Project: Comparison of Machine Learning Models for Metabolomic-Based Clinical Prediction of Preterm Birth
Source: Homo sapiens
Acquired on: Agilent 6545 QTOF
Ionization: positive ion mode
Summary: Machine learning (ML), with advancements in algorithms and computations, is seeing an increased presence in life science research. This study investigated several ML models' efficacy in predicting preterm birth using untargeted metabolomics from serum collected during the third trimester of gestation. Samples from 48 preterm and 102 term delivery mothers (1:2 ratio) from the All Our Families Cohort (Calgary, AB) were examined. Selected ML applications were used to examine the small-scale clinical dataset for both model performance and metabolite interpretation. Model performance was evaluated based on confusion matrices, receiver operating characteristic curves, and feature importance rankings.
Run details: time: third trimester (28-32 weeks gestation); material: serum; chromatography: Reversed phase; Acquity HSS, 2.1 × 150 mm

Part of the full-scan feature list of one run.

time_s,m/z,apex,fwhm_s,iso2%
519,348.989,2.8e3,4,-
519,329.004,1.0e3,5,-
519,327.007,1.0e3,6,-
519,352.983,7.7e2,4,-
519,519.313,6.2e2,12,-
519,469.789,5.2e2,16,-
520,350.986,2.4e3,4,-
520,239.125,1.7e3,4,-
520,98.984,9.1e2,5,-
520,261.145,7.7e2,5,-
520,444.796,6.4e2,16,-
520,221.151,3.3e3,12,-
520,289.177,8.8e2,4,-
520,417.223,8.7e2,3,-
520,373.255,1.6e3,6,-
520,571.354,1.3e3,11,-
520,269.172,5.6e2,6,-
521,96.960,8.3e2,117,-
521,568.876,5.6e2,11,-
521,258.279,5.6e2,7,-
521,466.809,5.3e2,13,-
521,345.203,1.5e3,5,-
521,237.184,8.2e2,6,-
521,185.117,5.7e2,5,-
521,307.223,5.5e2,11,-
521,192.577,5.3e2,2,-
522,184.591,1.9e3,4,-
522,327.156,1.2e3,4,-
522,255.195,1.1e3,6,-
522,257.175,3.0e3,4,-
522,271.190,2.2e3,4,-
522,164.078,1.2e3,4,-
522,549.843,7.7e2,11,-
522,333.202,1.0e3,5,-
522,373.153,7.2e2,3,-
522,334.257,6.8e2,4,-
522,267.124,6.6e2,3,-
523,517.276,2.8e3,4,-
523,301.252,1.0e3,3,-
523,200.106,2.4e3,3,-
523,664.423,1.1e3,6,-
523,399.213,6.9e2,4,-
523,220.620,6.0e2,3,-
524,324.216,8.0e2,4,-
524,304.299,7.7e2,5,-
524,665.437,5.5e2,10,-
524,363.177,3.4e3,4,-
524,195.583,2.6e3,4,-
524,355.148,7.8e2,4,-
524,422.783,7.4e2,13,-
525,425.260,1.5e3,13,-
525,400.770,8.3e2,9,-
525,293.172,7.9e2,7,-
525,179.107,5.5e2,4,-
525,390.157,5.2e2,5,-
525,527.328,1.1e3,12,-
525,216.096,6.8e2,3,-
525,783.505,6.4e2,10,-
525,188.070,5.3e2,3,-
525,235.166,1.4e3,5,-
525,524.850,6.0e2,11,-
526,403.248,2.0e3,12,-
526,739.480,1.3e3,11,-
527,381.737,6.7e2,10,-
527,616.461,5.9e2,9,-
527,510.642,5.2e2,11,-
527,237.146,8.7e2,5,-
528,398.240,2.2e3,3,-
528,351.215,2.0e3,4,-
528,295.153,1.8e3,4,-
528,381.234,1.8e3,11,-
528,622.420,1.4e3,7,-
528,329.229,2.4e3,5,-
528,407.182,2.1e3,4,-
528,313.164,1.9e3,4,-
528,369.226,9.1e2,4,-
528,221.117,8.7e2,4,-
528,224.604,8.0e2,3,-
528,453.174,5.3e2,6,-
529,386.253,3.6e3,4,-
529,426.299,6.0e2,6,-
529,351.110,6.0e2,3,-
529,414.283,5.8e2,4,-
529,297.203,5.3e2,4,-
529,453.245,1.2e3,3,-
529,269.172,7.1e2,5,-
530,357.203,1.3e3,4,-
530,431.261,8.4e2,5,-
530,468.307,6.9e2,4,-
530,505.817,6.7e2,9,-
530,347.218,6.6e2,5,-
530,359.221,5.9e2,16,-
530,331.141,9.4e2,4,-
530,777.393,3.0e3,3,-
530,163.586,1.9e3,4,-
530,483.302,8.0e2,12,-
531,695.454,2.7e3,11,-
531,319.187,1.2e3,13,-
531,233.587,2.0e3,4,-
531,404.218,1.4e3,4,-
531,795.359,1.1e3,3,-
531,432.251,9.9e2,4,-
531,339.213,2.1e3,4,-
532,254.100,1.2e3,4,-
532,160.562,8.2e2,3,-
532,425.148,7.6e2,4,-
532,181.076,6.2e2,4,-
532,690.498,7.1e2,13,-
533,646.472,9.1e2,13,-
533,461.289,6.7e2,8,-
534,666.414,5.4e2,12,-
534,267.192,8.7e2,5,-
535,449.213,1.2e3,4,-
535,274.180,1.4e3,5,-
535,325.162,9.2e2,5,-
535,644.401,8.4e2,11,-
535,564.347,7.3e2,11,-
535,267.156,5.2e2,6,-
535,363.177,2.0e3,5,-
535,251.198,2.0e3,5,-
535,291.192,6.5e2,16,-
535,501.176,6.5e2,3,-
535,375.213,6.3e2,4,-
536,296.162,2.7e3,5,-
536,241.119,6.0e2,4,-
536,539.856,5.7e2,13,-
536,247.167,3.5e3,5,-
536,276.195,2.5e3,4,-
536,323.146,1.4e3,5,-
536,602.446,1.3e3,10,-
536,569.328,1.3e3,3,-
536,271.086,1.1e3,5,-
536,197.084,9.2e2,4,-
536,285.106,8.3e2,2,-
536,306.207,5.6e2,4,-
536,483.255,5.4e2,4,-
536,289.138,5.3e2,3,-
536,411.203,2.3e3,3,-
536,140.068,1.0e3,4,-
536,244.129,7.0e2,4,-
537,497.271,3.5e3,4,-
537,299.080,1.9e3,5,-
537,281.208,1.5e3,4,-
537,238.111,1.1e3,4,-
537,285.146,9.8e2,4,-
537,341.156,9.6e2,6,-
537,353.192,8.0e2,5,-
537,297.110,8.0e2,4,-
537,380.255,7.3e2,7,-
537,331.150,5.7e2,3,-
537,254.083,5.6e2,3,-
537,622.388,8.3e2,14,-
537,333.166,6.6e2,3,-
537,420.258,1.0e3,3,-
538,241.177,3.3e3,4,-
538,278.208,1.5e3,5,-
538,517.843,8.1e2,14,-
538,157.083,6.9e2,104,-
538,297.145,5.3e2,3,-
538,622.890,5.7e2,9,-
538,608.404,1.3e3,11,-
538,542.835,5.4e2,14,-
539,395.230,1.1e3,4,-
539,303.192,5.8e2,6,-
539,209.189,1.3e3,5,-
539,261.145,9.6e2,4,-
539,354.202,5.4e2,4,-
540,514.315,1.6e3,5,-
540,520.321,1.3e3,12,-
540,135.080,7.9e2,4,-
540,234.149,7.7e2,4,-
540,473.263,6.3e2,5,-
540,183.081,5.8e2,4,-
540,247.596,5.6e2,3,-
540,518.336,5.4e2,5,-
540,119.086,2.2e3,4,-
540,494.252,2.1e3,3,-
540,227.082,1.4e3,3,-
540,846.440,9.5e2,3,-
541,281.138,9.6e2,4,-
541,285.203,7.8e2,4,-
541,187.586,1.8e3,4,-
541,498.308,1.9e3,13,-
541,253.631,1.3e3,5,-
541,495.830,1.0e3,13,-
541,339.153,5.8e2,3,-
542,490.289,1.8e3,4,-
542,558.420,1.5e3,11,-
542,298.177,7.2e2,3,-
542,255.193,7.0e2,4,-
542,569.328,1.2e3,4,-
542,309.204,5.2e2,15,-
543,186.185,1.1e3,4,-
543,297.240,6.9e2,4,-
543,600.375,8.1e2,11,-
544,176.143,1.7e3,5,-
544,122.096,8.8e2,9,-
544,224.143,7.3e2,4,-
544,239.162,7.0e2,4,-
544,248.169,5.2e2,15,-
545,520.352,1.9e3,10,-
545,476.295,2.7e3,13,-
545,473.817,1.4e3,13,-
545,578.362,8.8e2,10,-
545,183.175,6.8e2,4,-
546,619.401,1.1e3,8,-
546,198.186,5.5e2,3,-
546,454.783,1.5e3,12,-
546,451.804,1.4e3,13,-
546,476.796,1.1e3,13,-
546,217.162,5.4e2,4,-
546,547.344,1.2e3,7,-
546,275.161,8.3e2,7,-
546,405.223,6.4e2,4,-
547,333.166,6.3e2,3,-
547,121.088,5.2e2,7,-
547,190.159,2.7e3,6,-
547,451.163,1.5e3,9,-
547,514.393,1.4e3,10,-
547,251.163,9.4e2,5,-
547,335.218,7.5e2,15,-
547,239.143,5.5e2,4,-
547,473.145,1.6e3,8,-
547,556.349,6.9e2,11,-
547,317.247,5.2e2,3,-
548,454.282,3.2e3,13,-
548,274.180,1.3e3,4,-
548,452.306,7.6e2,14,-
548,292.190,6.0e2,6,-
548,198.601,1.0e3,3,-
548,220.133,7.7e2,3,-
548,265.572,6.0e2,7,-
548,637.394,5.2e2,14,-
549,307.223,1.4e3,6,-
549,432.268,3.5e3,14,-
549,497.271,1.0e3,3,-
549,293.208,8.3e2,8,-
549,279.192,7.9e2,10,-
550,429.791,1.6e3,13,-
550,278.639,8.3e2,5,-
550,841.547,6.7e2,11,-
550,329.208,1.1e3,6,-
550,494.323,1.0e3,5,-
550,540.304,9.8e2,5,-
550,335.161,3.3e3,3,-
550,425.214,2.1e3,3,-
550,255.156,6.0e2,6,-
551,518.323,3.6e3,4,-
551,432.770,1.6e3,11,-
551,534.336,5.9e2,13,-
552,235.167,9.0e2,12,-
552,495.190,3.8e3,3,-
553,512.216,2.8e3,3,-
553,542.323,2.2e3,4,-
553,470.368,1.3e3,8,-
553,540.247,8.8e2,4,-
553,615.381,7.6e2,13,-
553,290.638,5.4e2,5,-
553,445.279,2.8e3,3,-
553,242.117,2.4e3,3,-
553,324.141,1.8e3,3,-
553,365.171,1.2e3,4,-
553,462.305,1.1e3,3,-
553,427.268,1.1e3,4,-
553,483.225,6.8e2,4,-
553,489.242,6.5e2,3,-
553,564.304,6.1e2,5,-
553,722.464,6.7e2,7,-
553,408.279,6.7e2,11,-
554,410.256,3.7e3,12,-
554,319.187,9.6e2,6,-
554,373.197,5.6e2,5,-
554,399.264,5.6e2,9,-
555,356.279,1.0e3,4,-
555,410.757,1.7e3,13,-
555,593.368,1.4e3,13,-
555,445.198,8.1e2,12,-
555,511.287,1.4e3,4,-
555,797.521,1.3e3,12,-
555,278.175,6.1e2,5,-
555,251.162,5.3e2,6,-
556,590.890,6.4e2,13,-
556,411.259,5.2e2,14,-
556,407.778,1.4e3,12,-
556,186.186,7.6e2,4,-
557,191.179,6.7e2,7,-
557,153.591,6.4e2,3,-
557,512.323,5.3e2,14,-
557,244.227,1.2e3,4,-
557,272.258,7.3e2,4,-
557,219.175,5.6e2,13,-
558,388.243,3.3e3,12,-
558,305.208,2.7e3,4,-
558,358.258,9.1e2,4,-
558,351.156,9.0e2,5,-
558,753.495,2.9e3,11,-
558,295.189,2.1e3,4,-
558,571.355,1.6e3,13,-
558,330.227,1.1e3,4,-
558,313.201,1.0e3,4,-
559,748.540,9.0e2,12,-
559,385.765,6.5e2,10,-
559,279.098,2.1e3,4,-
559,568.877,8.9e2,12,-
560,651.410,5.9e2,11,-
561,431.297,3.9e3,7,-
561,679.459,3.4e3,8,-
561,267.192,6.9e2,4,-
561,674.503,5.2e2,7,-
561,549.341,2.6e3,12,-
561,546.864,1.4e3,12,-
562,516.305,2.6e3,6,-
562,383.166,6.7e2,6,-
562,266.639,2.0e3,6,-
562,516.337,5.3e2,14,-
562,710.472,1.8e3,9,-
562,269.135,8.1e2,3,-
563,704.514,1.2e3,11,-
563,365.171,1.0e3,5,-
563,415.210,1.5e3,6,-
563,336.165,6.0e2,3,-
563,524.851,1.7e3,13,-
563,511.287,1.3e3,6,-
564,527.329,3.2e3,12,-
564,366.229,1.2e3,11,-
564,170.097,1.6e3,4,-
564,353.229,1.1e3,5,-
564,231.159,1.0e3,4,-
564,115.963,6.2e2,238,-
564,629.396,5.4e2,12,-
565,439.198,6.1e2,7,-
566,439.264,1.3e3,3,-
566,343.187,6.0e2,4,-
566,178.088,1.2e3,4,-
566,418.305,8.1e2,3,-
566,421.117,8.0e2,3,-
566,303.194,6.3e2,4,-
566,259.168,2.6e3,6,-
566,298.177,2.3e3,4,-
566,336.194,2.3e3,3,-
566,401.174,2.2e3,4,-
566,220.133,2.0e3,3,-
566,291.156,1.5e3,4,-
566,503.340,1.2e3,13,-
566,237.146,5.5e2,5,-
566,315.682,5.4e2,3,-
567,198.602,3.8e3,4,-
567,366.164,2.6e3,3,-
567,329.208,2.0e3,6,-
567,551.383,1.7e3,3,-
567,573.365,9.5e2,3,-
567,231.174,8.5e2,3,-
567,258.080,8.3e2,4,-
567,234.185,8.0e2,4,-
567,157.576,6.5e2,4,-
567,418.163,5.8e2,4,-
567,217.159,1.5e3,4,-
567,325.176,1.0e3,5,-
567,228.101,8.1e2,4,-
567,360.147,7.6e2,4,-
567,453.277,7.0e2,2,-
567,485.145,3.1e3,3,-
567,391.187,9.9e2,3,-
567,227.101,8.4e2,4,-
567,57.069,5.8e2,5,-
567,303.155,5.3e2,6,-
568,367.208,2.0e3,3,-
568,332.331,6.6e2,6,-
568,305.208,2.4e3,14,-
568,660.488,1.6e3,9,-
568,463.163,5.9e2,4,-
568,502.838,2.2e3,11,-
568,478.291,8.4e2,4,-
568,607.384,5.9e2,12,-
569,506.319,7.2e2,12,-
569,333.166,6.3e2,6,-
570,337.104,2.7e3,3,-
570,327.192,5.5e2,9,-
570,387.271,1.6e3,6,-
570,472.312,8.3e2,10,-
571,227.201,6.5e2,5,-
571,239.127,6.0e2,3,-
571,332.138,2.8e3,4,33
571,319.225,1.7e3,5,-
571,481.326,1.4e3,12,-
571,317.172,1.3e3,4,-
571,310.156,8.5e2,3,-
571,350.127,7.4e2,4,-
571,215.582,6.8e2,3,-
571,502.292,5.7e2,4,-
571,715.237,1.3e3,3,-
571,250.180,7.8e2,17,-
571,433.219,5.8e2,4,-
572,279.156,2.7e3,4,-
572,483.804,2.3e3,12,-
572,713.239,9.4e2,3,-
572,644.903,6.7e2,12,-
572,372.109,6.7e2,4,-
572,717.235,6.5e2,3,-
572,480.825,2.7e3,12,-
